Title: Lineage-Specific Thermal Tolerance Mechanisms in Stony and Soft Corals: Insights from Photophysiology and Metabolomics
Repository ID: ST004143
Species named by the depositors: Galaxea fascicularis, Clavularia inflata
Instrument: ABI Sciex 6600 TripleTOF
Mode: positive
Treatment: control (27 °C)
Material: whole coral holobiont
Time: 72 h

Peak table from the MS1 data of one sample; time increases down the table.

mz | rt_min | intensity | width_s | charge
598.312 | 0.46 | 3.4e6 | 7 | 1
698.227 | 0.46 | 3.0e6 | 3 | -
555.290 | 0.46 | 1.8e6 | 3 | -
228.087 | 0.46 | 1.5e6 | 3 | -
382.124 | 0.47 | 1.1e7 | 3 | -
580.302 | 0.47 | 9.8e6 | 3 | 1
615.339 | 0.47 | 8.7e6 | 3 | 1
751.267 | 0.47 | 7.2e6 | 3 | -
482.177 | 0.47 | 6.8e6 | 3 | 1
589.214 | 0.47 | 5.9e6 | 3 | -
1072.399 | 0.47 | 5.9e6 | 3 | 1
1086.416 | 0.47 | 5.4e6 | 3 | 1
394.161 | 0.47 | 5.4e6 | 3 | -
571.313 | 0.47 | 4.1e6 | 3 | -
86.256 | 0.47 | 2.8e6 | 3 | -
450.150 | 0.47 | 2.1e6 | 3 | -
455.254 | 0.47 | 2.1e6 | 3 | -
633.350 | 0.47 | 2.0e6 | 4 | -
603.170 | 0.48 | 1.2e7 | 3 | -
596.257 | 0.48 | 1.1e7 | 3 | -
876.314 | 0.48 | 9.7e6 | 3 | -
544.177 | 0.48 | 6.7e6 | 2 | -
426.151 | 0.48 | 6.3e6 | 4 | -
573.180 | 0.48 | 5.3e6 | 3 | -
748.266 | 0.48 | 4.4e6 | 5 | -
798.281 | 0.48 | 3.2e6 | 3 | -
1033.389 | 0.48 | 3.1e6 | 3 | -
706.257 | 0.48 | 3.1e6 | 2 | -
536.276 | 0.48 | 3.0e6 | 5 | -
810.296 | 0.48 | 2.6e6 | 7 | -
713.246 | 0.48 | 2.6e6 | 3 | -
505.157 | 0.49 | 4.3e6 | 2 | -
844.286 | 0.49 | 3.0e6 | 3 | -
457.270 | 0.50 | 2.7e6 | 8 | -
660.251 | 0.51 | 1.3e7 | 3 | -
820.324 | 0.51 | 1.1e7 | 3 | -
73.917 | 0.51 | 9.0e6 | 3 | -
573.218 | 0.51 | 8.7e6 | 2 | -
559.202 | 0.51 | 4.2e6 | 4 | -
582.322 | 0.51 | 3.6e6 | 2 | -
892.339 | 0.51 | 2.9e6 | 3 | -
74.140 | 0.51 | 2.3e6 | 5 | -
644.354 | 0.52 | 1.5e7 | 3 | -
433.181 | 0.52 | 1.4e7 | 3 | -
592.190 | 0.52 | 1.3e7 | 4 | -
464.167 | 0.52 | 1.3e7 | 5 | -
501.296 | 0.52 | 1.1e7 | 6 | -
517.194 | 0.52 | 1.1e7 | 3 | -
535.280 | 0.52 | 1.0e7 | 3 | -
490.182 | 0.52 | 9.6e6 | 3 | -
430.125 | 0.52 | 9.2e6 | 4 | -
412.249 | 0.52 | 7.8e6 | 5 | -
767.294 | 0.52 | 7.4e6 | 2 | -
444.140 | 0.52 | 7.2e6 | 3 | -
571.202 | 0.52 | 7.2e6 | 3 | -
372.119 | 0.52 | 6.8e6 | 3 | -
485.301 | 0.52 | 5.4e6 | 3 | -
626.344 | 0.52 | 3.8e6 | 6 | -
418.124 | 0.52 | 3.7e6 | 7 | -
709.293 | 0.53 | 1.3e7 | 3 | 1
676.332 | 0.53 | 1.3e7 | 2 | -
604.311 | 0.53 | 1.2e7 | 3 | -
203.179 | 0.53 | 1.1e7 | 11 | -
586.224 | 0.53 | 9.9e6 | 3 | -
477.169 | 0.53 | 9.3e6 | 3 | -
579.305 | 0.53 | 8.8e6 | 13 | -
358.103 | 0.53 | 8.1e6 | 5 | -
674.364 | 0.53 | 6.8e6 | 4 | -
553.291 | 0.53 | 6.4e6 | 5 | -
653.261 | 0.53 | 3.8e6 | 5 | -
166.014 | 0.55 | 1.4e7 | 9 | -
572.208 | 0.55 | 1.4e7 | 3 | -
467.143 | 0.55 | 9.9e6 | 4 | -
173.035 | 0.55 | 9.3e6 | 3 | -
320.096 | 0.55 | 9.1e6 | 8 | -
495.197 | 0.55 | 8.3e6 | 3 | -
310.092 | 0.55 | 7.6e6 | 3 | -
466.183 | 0.55 | 7.2e6 | 7 | -
324.108 | 0.55 | 6.4e6 | 3 | -
194.045 | 0.56 | 1.4e7 | 9 | -
402.159 | 0.56 | 1.3e7 | 3 | -
759.370 | 0.56 | 1.2e7 | 3 | -
299.124 | 0.56 | 1.2e7 | 4 | -
505.291 | 0.56 | 1.2e7 | 4 | -
385.149 | 0.56 | 9.9e6 | 3 | -
219.076 | 0.56 | 8.5e6 | 3 | -
282.097 | 0.56 | 6.9e6 | 7 | -
261.087 | 0.56 | 6.4e6 | 3 | -
293.077 | 0.56 | 5.8e6 | 3 | -
567.194 | 0.56 | 5.4e6 | 3 | -
574.301 | 0.57 | 1.5e7 | 2 | -
527.206 | 0.57 | 1.4e7 | 5 | -
641.241 | 0.57 | 1.3e7 | 4 | -
553.331 | 0.57 | 1.3e7 | 3 | -
510.247 | 0.57 | 9.9e6 | 3 | -
239.102 | 0.57 | 8.3e6 | 5 | -
343.238 | 0.57 | 7.0e6 | 3 | -
481.201 | 0.57 | 5.9e6 | 3 | -
597.317 | 0.57 | 5.5e6 | 4 | -
524.264 | 0.57 | 5.2e6 | 3 | -
